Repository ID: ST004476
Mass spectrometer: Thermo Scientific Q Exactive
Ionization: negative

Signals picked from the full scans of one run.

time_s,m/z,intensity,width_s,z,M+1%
753,204.970,1.2e5,50,-,-
757,101.981,1.8e5,48,-,-
760,144.066,1.1e5,25,-,-
760,288.109,1.1e5,8,-,-
760,152.002,8.4e5,19,-,-
760,172.958,2.1e5,61,-,-
761,123.989,4.5e5,55,-,-
766,664.117,1.5e5,6,1,28
767,181.009,2.8e5,54,-,-
768,342.074,1.6e5,10,-,-
768,347.103,2.7e5,10,1,13
769,82.030,1.7e5,3,-,-
770,135.045,1.8e5,294,-,-
770,148.062,1.1e5,325,-,-
771,205.072,1.6e5,10,-,-
771,254.991,1.4e5,7,-,-
771,141.070,1.1e5,8,-,-
771,129.056,3.5e5,77,-,-
772,302.045,2.3e5,9,-,-
772,140.962,1.1e5,4,-,-
772,108.013,7.8e5,16,1,3
772,133.065,2.5e5,4,-,-
773,141.071,1.1e5,7,-,-
773,235.953,3.0e5,55,-,-
773,115.007,2.3e5,313,-,-
773,278.000,1.5e5,20,-,-
773,118.009,1.1e5,4,-,-
774,132.964,2.9e5,3,-,-
774,127.001,1.0e5,126,-,-
775,203.028,4.7e5,7,1,6
775,158.043,1.6e5,8,-,-
775,278.012,1.2e5,10,-,-
775,118.009,1.4e5,4,-,-
776,88.040,9.3e5,17,-,-
776,103.040,2.4e5,297,-,-
776,118.092,1.6e5,2,-,-
776,202.033,1.2e5,8,-,-
776,222.036,1.2e5,8,-,-
776,72.009,4.6e5,14,-,-
776,133.063,3.1e5,2,-,-
776,259.091,1.7e5,6,-,-
776,120.055,1.3e5,20,-,-
777,200.054,4.1e5,15,-,-
777,133.064,3.3e5,6,-,-
777,217.992,2.7e5,12,-,-
778,132.964,2.8e5,2,-,-
778,262.093,2.4e5,7,1,14
778,386.033,2.3e5,9,1,16
778,231.023,4.8e5,6,1,7
778,287.086,1.7e5,8,-,-
778,145.988,1.3e5,3,-,-
778,267.072,1.1e5,10,-,-
779,250.031,1.5e5,10,-,-
779,125.900,2.1e5,3,-,-
779,119.976,1.4e5,41,-,-
779,294.013,1.2e5,20,-,-
779,337.063,1.4e5,10,-,-
779,296.952,1.1e5,14,-,-
779,497.094,1.1e5,13,-,-
780,118.010,1.7e5,14,-,-
780,279.034,1.1e5,18,-,-
780,74.024,5.5e5,15,-,-
780,129.056,2.9e5,1,-,-
780,125.900,2.3e5,16,-,-
780,260.057,1.3e5,13,-,-
780,116.934,1.2e5,29,-,-
781,310.102,2.8e5,10,1,15
781,72.993,2.4e5,44,-,-
781,146.104,2.0e5,12,-,-
781,193.065,1.2e5,7,1,21
782,123.902,7.3e5,10,-,-
782,114.936,2.7e5,28,-,-
782,183.970,1.2e5,12,-,-
782,127.897,1.1e5,18,-,-
784,315.081,5.7e5,9,1,12
784,228.049,5.0e5,10,1,7
784,236.988,4.8e5,24,-,-
784,367.056,4.7e5,16,1,12
784,133.063,3.5e5,20,-,-
784,147.043,3.2e5,9,-,-
784,245.971,3.1e5,10,-,-
784,293.099,3.1e5,7,-,-
784,209.041,3.0e5,13,-,-
784,475.111,2.7e5,9,-,-
784,595.203,2.0e5,7,-,-
784,308.056,1.6e5,5,-,-
784,808.118,1.3e5,8,-,-
784,451.114,1.1e5,7,-,-
785,272.089,6.2e5,20,1,10
785,613.160,5.3e5,8,1,21
785,145.989,5.3e5,12,-,-
785,175.036,4.0e5,8,-,-
785,305.045,4.0e5,28,-,-
785,132.030,3.7e5,13,-,-
785,406.002,2.1e5,15,1,22
785,261.986,1.7e5,9,-,-
785,635.142,1.6e5,10,1,33
785,361.996,1.5e5,12,-,-
785,326.980,1.3e5,8,-,-
785,235.992,1.2e5,24,-,-
787,117.019,3.9e5,39,-,-
787,305.904,2.8e5,12,-,-
787,220.119,1.6e5,10,-,-
787,370.127,1.5e5,8,-,-
787,306.253,1.3e5,12,-,-
789,219.562,8.8e5,8,2,21
789,440.132,5.2e5,8,1,21
789,382.550,4.4e5,10,2,31
789,103.004,2.7e5,13,-,-
789,336.051,2.4e5,10,-,-
789,225.017,1.9e5,10,-,-
789,369.071,1.4e5,12,-,-
791,144.078,8.3e5,8,-,-
791,563.123,2.5e5,8,-,-
791,130.062,1.3e5,10,-,-
792,325.034,1.2e5,8,-,-
792,317.099,1.1e5,7,-,-
792,230.039,1.1e5,18,-,-
794,88.988,6.5e5,20,-,-
794,122.025,4.6e5,32,1,7
794,96.990,3.7e5,5,-,-
794,337.035,2.4e5,7,-,-
794,273.038,2.4e5,8,-,-
794,628.056,1.7e5,7,-,-
794,125.900,1.4e5,16,-,-
794,203.067,1.4e5,15,-,-
794,142.051,1.3e5,10,-,-
794,426.025,1.2e5,10,-,-
794,232.939,1.2e5,25,-,-
795,145.007,8.3e5,8,-,-
795,402.028,5.5e5,8,-,-
795,97.959,5.3e5,8,-,-
795,265.011,5.1e5,10,-,-
795,174.937,4.4e5,7,-,-
795,101.072,4.4e5,12,-,-
795,125.036,3.1e5,12,-,-
795,118.942,2.9e5,8,-,-
795,390.056,2.7e5,8,-,-
795,79.957,2.5e5,18,-,-
795,178.963,2.0e5,8,-,-
795,229.044,1.3e5,15,-,-
795,143.915,1.2e5,57,-,-
795,287.073,1.2e5,12,-,-
797,146.059,7.8e5,12,-,-
797,167.044,6.8e5,15,-,-
797,243.029,6.7e5,8,-,-
797,96.991,6.2e5,8,-,-
797,353.077,5.2e5,8,1,13
797,291.131,4.4e5,10,1,13
797,313.113,4.4e5,12,-,-
797,216.909,4.3e5,8,-,-
797,98.964,4.2e5,8,-,-
797,115.921,3.4e5,12,-,-
797,96.929,3.1e5,10,-,-
797,535.037,2.7e5,8,-,-
797,107.025,2.0e5,12,-,-
797,289.068,2.0e5,8,-,-
797,252.914,1.8e5,7,-,-
797,383.114,1.3e5,12,-,-
799,129.019,8.9e5,10,1,7
799,419.054,5.7e5,8,-,-
799,85.029,5.0e5,12,-,-
799,203.056,3.6e5,10,-,-
799,111.009,3.1e5,12,-,-
799,258.038,2.7e5,8,-,-
799,247.093,2.6e5,8,-,-
799,320.055,2.1e5,15,-,-
799,410.563,1.7e5,7,-,-
799,566.123,1.6e5,8,-,-
799,156.028,1.6e5,10,-,-
799,116.035,1.3e5,161,-,-
799,74.004,1.1e5,13,-,-
801,613.140,7.9e5,8,1,26
801,145.005,4.7e5,18,-,-
801,189.052,2.8e5,8,-,-
801,208.057,2.5e5,20,-,-
801,343.069,2.4e5,10,-,-
801,432.558,1.9e5,8,2,61
801,244.987,1.4e5,12,-,-
801,200.997,1.3e5,13,-,-
801,161.913,1.2e5,30,-,-
801,74.045,1.2e5,17,-,-
802,282.020,3.1e5,8,-,-
802,145.116,2.8e5,15,-,-
802,131.046,1.7e5,15,-,-
802,175.025,1.6e5,10,-,-
802,114.020,1.5e5,34,-,-
802,78.958,1.4e5,15,-,-
802,182.986,1.1e5,8,-,-
804,194.906,6.1e5,13,-,-
804,252.486,6.0e5,8,-,-
804,505.978,4.1e5,8,-,-
804,235.046,3.0e5,8,-,-
804,587.029,2.9e5,10,-,-
804,343.091,2.8e5,8,-,-
804,186.038,2.4e5,13,-,-
804,99.926,2.4e5,54,-,-
804,259.087,2.3e5,8,-,-
804,172.018,1.8e5,8,-,-
804,447.091,1.2e5,7,-,-
805,247.971,5.0e5,20,1,13
805,205.035,2.9e5,19,-,-
805,210.910,1.8e5,7,-,-
805,261.073,1.7e5,8,-,-
805,270.931,1.2e5,8,-,-
805,236.953,1.2e5,15,-,-
805,376.043,1.2e5,7,-,-
807,610.113,3.5e5,10,1,32
807,168.991,2.0e5,12,-,-
807,236.023,1.7e5,8,-,-
807,304.553,1.2e5,10,2,34
807,104.069,1.2e5,13,-,-
809,146.966,3.3e5,10,-,-
811,300.049,5.2e5,14,1,9
811,290.099,2.3e5,12,-,-
811,236.030,2.2e5,7,-,-
811,237.084,1.9e5,7,-,-
811,296.051,1.8e5,8,-,-
811,247.057,1.1e5,10,-,-
812,256.096,1.5e5,7,-,-
812,197.022,1.3e5,8,-,-
814,333.059,8.5e5,8,1,10
814,535.084,4.2e5,10,2,44
814,289.512,1.7e5,7,-,-
814,355.088,1.5e5,10,-,-
814,190.036,1.1e5,10,-,-
816,540.053,7.7e5,8,1,18
816,94.972,2.3e5,143,-,-
816,162.893,1.6e5,15,-,-
816,98.967,1.2e5,40,-,-
816,601.009,1.2e5,7,-,-
816,160.893,1.1e5,17,-,-
817,92.975,6.2e5,237,-,-
817,187.109,4.9e5,8,-,-
817,288.084,1.2e5,12,-,-
819,101.024,5.5e5,217,1,5
819,287.100,2.8e5,8,-,-
819,100.004,2.5e5,390,-,-
819,229.012,2.3e5,19,-,-
821,445.053,8.5e5,8,1,15
821,402.995,7.1e5,20,1,12
821,117.929,3.6e5,14,-,-
821,604.070,3.1e5,8,1,21
821,652.171,1.5e5,8,-,-
821,322.044,1.4e5,8,-,-
821,114.934,1.3e5,30,-,-
822,425.081,7.2e5,13,1,14
822,639.104,5.1e5,7,2,51
822,335.024,4.4e5,10,2,22
822,158.939,4.3e5,10,-,-
822,481.000,4.0e5,12,1,17
822,640.103,3.6e5,7,-,-
822,633.127,2.7e5,10,-,-
822,689.046,2.5e5,8,1,30
822,541.021,2.3e5,12,-,-
822,668.563,1.7e5,7,-,-
822,234.976,1.6e5,112,-,-
822,401.130,1.5e5,17,-,-
824,217.003,6.5e5,62,1,6
824,289.033,5.6e5,10,-,-
824,586.526,3.9e5,7,2,37
824,362.051,3.8e5,8,-,-
824,294.484,3.3e5,10,2,23
824,527.956,2.9e5,8,1,29
824,264.473,2.8e5,8,-,-
824,159.015,2.5e5,57,-,-
824,516.973,2.4e5,7,2,34
824,587.525,2.2e5,7,-,-
824,303.131,1.7e5,7,-,-
824,311.469,1.5e5,10,-,-
824,341.109,1.5e5,14,-,-
824,569.552,1.5e5,7,-,-
824,527.971,1.5e5,10,-,-
824,132.982,1.1e5,24,-,-
826,111.009,8.7e5,13,-,-
826,252.490,8.3e5,12,-,-
826,174.992,2.9e5,34,-,-
826,251.961,2.3e5,10,-,-
826,239.016,1.9e5,31,-,-
826,564.952,1.8e5,8,-,-
826,402.011,1.6e5,15,-,-
826,184.001,1.5e5,10,-,-
826,466.107,1.4e5,7,-,-
826,207.114,1.2e5,7,-,-
828,709.121,4.5e5,8,1,17
828,765.041,4.0e5,7,1,30
828,625.933,3.8e5,10,1,26
828,281.972,3.4e5,8,-,-
828,289.115,2.7e5,7,-,-
828,370.978,2.1e5,10,-,-
828,194.900,2.0e5,31,-,-
828,240.977,1.5e5,12,-,-
828,863.017,1.1e5,7,-,-
829,178.884,2.6e5,33,-,-
829,282.962,2.0e5,15,-,-
829,454.976,1.7e5,8,-,-
829,580.938,1.5e5,12,-,-
829,178.960,1.5e5,20,-,-
829,338.988,1.3e5,17,-,-
829,202.012,1.2e5,17,-,-
829,264.952,1.1e5,5,-,-
831,78.936,5.9e5,10,-,-
831,361.452,3.0e5,10,2,40
831,701.942,3.0e5,12,-,-
831,78.981,2.7e5,6,-,-
831,523.999,2.6e5,12,-,-
831,313.463,2.2e5,10,-,-
831,195.031,2.0e5,18,-,-
831,300.950,1.8e5,12,2,20
831,276.937,1.7e5,13,-,-
831,243.039,1.4e5,19,-,-
831,281.480,1.2e5,8,-,-
831,723.910,1.2e5,6,-,-
831,254.959,1.1e5,13,-,-
832,132.946,7.7e5,17,-,-
832,194.860,4.3e5,13,-,-
832,481.977,2.2e5,17,-,-
832,161.045,2.1e5,15,-,-
832,176.861,1.8e5,15,-,-
832,404.053,1.6e5,19,-,-
832,412.869,1.3e5,8,-,-
832,300.458,1.2e5,8,-,-
832,292.763,1.1e5,12,-,-
832,111.947,1.1e5,36,-,-
834,159.965,8.5e5,158,-,-
834,412.882,8.3e5,15,-,-
834,97.974,5.3e5,15,-,-
834,197.895,3.5e5,33,-,-
834,134.943,2.8e5,15,-,-
834,294.872,1.4e5,26,-,-
834,232.902,1.3e5,15,-,-
834,119.976,1.1e5,35,-,-
836,586.854,6.3e5,12,-,-
836,78.982,6.1e5,8,-,-
836,198.918,5.8e5,17,-,-
836,195.035,4.5e5,8,-,-
836,510.859,3.8e5,26,-,-
836,194.857,2.4e5,16,-,-
836,684.830,2.1e5,14,-,-
836,608.836,1.9e5,28,-,-
836,177.010,1.9e5,15,-,-
836,293.086,1.2e5,8,-,-
837,442.017,4.4e5,22,-,-
837,512.822,4.2e5,21,-,-
837,610.799,3.0e5,22,-,-
837,198.983,2.8e5,69,-,-
837,301.483,2.8e5,14,-,-
837,414.845,2.0e5,17,-,-
837,619.960,1.3e5,9,-,-
837,288.996,1.1e5,13,-,-
839,521.983,7.2e5,14,1,13
839,271.472,1.5e5,10,2,18
839,320.461,1.5e5,14,-,-
839,175.946,1.4e5,36,-,-
841,78.981,3.4e5,11,-,-
843,387.117,2.7e5,12,1,18
844,211.001,4.6e5,15,-,-
846,423.030,6.7e5,15,1,13
846,271.022,1.6e5,11,-,-
846,118.952,1.2e5,52,-,-
848,237.988,1.8e5,13,-,-
851,96.940,6.4e5,16,-,-
851,180.952,1.1e5,86,-,-
854,432.856,1.2e5,29,-,-
860,274.141,1.3e5,22,-,-
860,217.119,1.2e5,12,-,-
862,475.989,1.4e5,24,-,-
866,378.012,3.2e5,22,-,-
867,244.059,8.2e5,24,1,6
867,182.058,5.1e5,24,1,6
867,122.985,2.6e5,24,-,-
872,563.183,1.4e5,13,-,-
877,96.939,5.3e5,14,-,-
877,157.006,1.1e5,145,-,-
879,98.974,4.3e5,70,-,-
879,121.031,2.6e5,136,1,9
881,231.135,1.2e5,10,-,-
884,97.001,3.7e5,20,-,-
884,337.001,2.4e5,22,-,-
893,100.986,1.8e5,112,-,-
901,97.000,3.9e5,9,-,-
902,96.940,2.5e5,7,-,-
902,176.984,1.5e5,102,-,-
902,106.041,7.7e5,80,1,5
904,97.001,3.6e5,5,-,-
905,274.872,2.0e5,59,-,-
907,73.029,8.2e5,207,-,-
907,97.000,3.6e5,2,-,-
907,123.989,1.3e5,145,-,-
908,95.980,3.6e5,162,-,-
908,97.001,3.4e5,2,-,-
909,96.939,3.7e5,3,-,-
910,144.975,1.2e5,104,-,-
913,76.970,3.4e5,122,-,-
914,194.906,5.0e5,70,-,-
915,336.887,1.7e5,115,-,-
917,252.924,1.5e5,85,-,-
918,121.031,1.9e5,10,-,-
918,97.000,3.3e5,4,-,-
921,101.061,5.5e5,199,-,-
